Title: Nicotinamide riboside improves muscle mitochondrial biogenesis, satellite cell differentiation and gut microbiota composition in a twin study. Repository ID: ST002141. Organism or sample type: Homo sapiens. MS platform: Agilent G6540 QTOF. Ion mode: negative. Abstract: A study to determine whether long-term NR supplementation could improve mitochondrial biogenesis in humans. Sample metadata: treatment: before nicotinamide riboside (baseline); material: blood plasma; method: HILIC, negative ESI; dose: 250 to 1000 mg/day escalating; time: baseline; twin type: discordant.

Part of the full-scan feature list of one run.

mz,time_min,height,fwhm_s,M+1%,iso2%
611.003,3.80,9.0e2,25,-,-
535.002,3.80,8.5e2,5,-,-
420.996,3.81,1.1e3,35,-,-
448.995,3.81,1.0e3,23,-,-
284.995,3.81,9.4e2,4,-,-
789.003,3.81,9.2e2,26,-,-
536.998,3.82,1.1e3,9,-,-
516.995,3.82,1.1e3,44,-,-
352.993,3.82,1.1e3,17,-,-
348.992,3.82,9.8e2,6,-,-
113.989,3.82,9.5e2,23,-,-
372.988,3.82,9.2e2,6,-,-
570.997,3.82,9.1e2,39,-,-
472.998,3.83,1.2e3,16,-,-
456.992,3.83,1.1e3,14,-,-
170.944,3.83,1.1e3,15,-,-
661.002,3.83,9.6e2,12,-,-
288.996,3.83,9.4e2,6,-,-
502.997,3.83,9.0e2,13,-,-
228.993,3.83,8.8e2,4,-,-
797.006,3.84,8.6e2,36,-,-
360.992,3.84,8.2e2,20,-,-
646.993,3.84,8.0e2,10,-,-
192.990,3.85,9.7e2,43,-,-
608.996,3.85,9.5e2,13,-,-
779.001,3.85,9.4e2,8,-,-
683.002,3.85,8.9e2,26,-,-
506.993,3.85,8.6e2,6,-,-
668.998,3.85,8.1e2,6,-,-
414.993,3.86,1.1e3,5,-,-
631.000,3.86,9.1e2,16,-,-
461.000,3.86,9.0e2,8,-,-
810.995,3.86,8.7e2,7,-,-
428.999,3.86,8.1e2,12,-,-
482.995,3.87,1.3e3,18,-,-
384.997,3.87,1.1e3,14,-,-
350.994,3.88,1.2e3,26,-,-
587.002,3.88,1.0e3,52,-,-
449.000,3.88,9.4e2,9,-,-
601.008,3.88,9.3e2,9,-,-
551.001,3.88,8.8e2,6,-,-
709.003,3.88,8.3e2,43,-,-
480.999,3.88,8.1e2,6,-,-
626.998,3.88,8.1e2,4,-,-
562.999,3.89,1.1e3,11,-,-
338.992,3.89,1.1e3,14,-,-
446.995,3.89,1.1e3,29,-,-
588.997,3.89,9.8e2,37,-,-
678.998,3.89,9.1e2,23,-,-
392.997,3.89,8.8e2,4,-,-
524.992,3.89,8.8e2,4,-,-
649.009,3.89,8.5e2,3,-,-
432.996,3.90,1.1e3,15,-,-
130.992,3.90,1.0e3,16,-,-
464.992,3.90,1.0e3,6,-,-
414.999,3.90,9.9e2,10,-,-
550.995,3.90,9.8e2,11,-,-
651.002,3.90,9.6e2,46,-,-
258.997,3.90,9.1e2,9,-,-
547.003,3.90,8.8e2,8,-,-
300.998,3.90,8.7e2,4,-,-
537.006,3.90,8.3e2,4,-,-
815.021,3.90,8.0e2,4,-,-
787.005,3.91,1.1e3,27,-,-
316.990,3.91,1.0e3,20,-,-
532.992,3.91,9.7e2,12,-,-
434.998,3.91,9.4e2,12,-,-
544.996,3.91,9.3e2,12,-,-
767.001,3.91,8.5e2,29,-,-
226.995,3.92,1.2e3,17,-,-
486.991,3.92,1.0e3,9,-,-
378.997,3.92,9.9e2,24,-,-
336.989,3.92,9.6e2,9,-,-
628.999,3.92,9.3e2,12,-,-
777.007,3.92,8.9e2,6,-,-
372.994,3.92,8.6e2,7,-,-
518.996,3.93,1.1e3,31,-,-
291.006,3.93,9.9e2,7,-,-
647.001,3.93,9.6e2,64,-,-
505.004,3.93,9.3e2,5,-,-
212.996,3.93,8.8e2,26,-,-
488.993,3.94,1.1e3,15,-,-
476.995,3.94,1.1e3,41,-,-
504.996,3.94,1.1e3,12,-,-
575.002,3.94,1.1e3,12,-,-
556.996,3.94,9.4e2,14,-,-
362.993,3.94,8.8e2,19,-,-
843.007,3.94,8.1e2,29,-,-
833.006,3.94,8.1e2,16,-,-
450.989,3.95,1.3e3,7,-,-
502.992,3.95,1.2e3,7,-,-
470.992,3.95,1.1e3,7,-,-
554.995,3.95,1.0e3,11,-,-
386.992,3.95,9.9e2,9,-,-
568.992,3.95,9.4e2,7,-,-
510.996,3.95,9.0e2,3,-,-
424.988,3.95,9.0e2,7,-,-
594.990,3.95,8.7e2,6,-,-
254.990,3.95,8.6e2,4,-,-
919.010,3.95,8.3e2,40,-,-
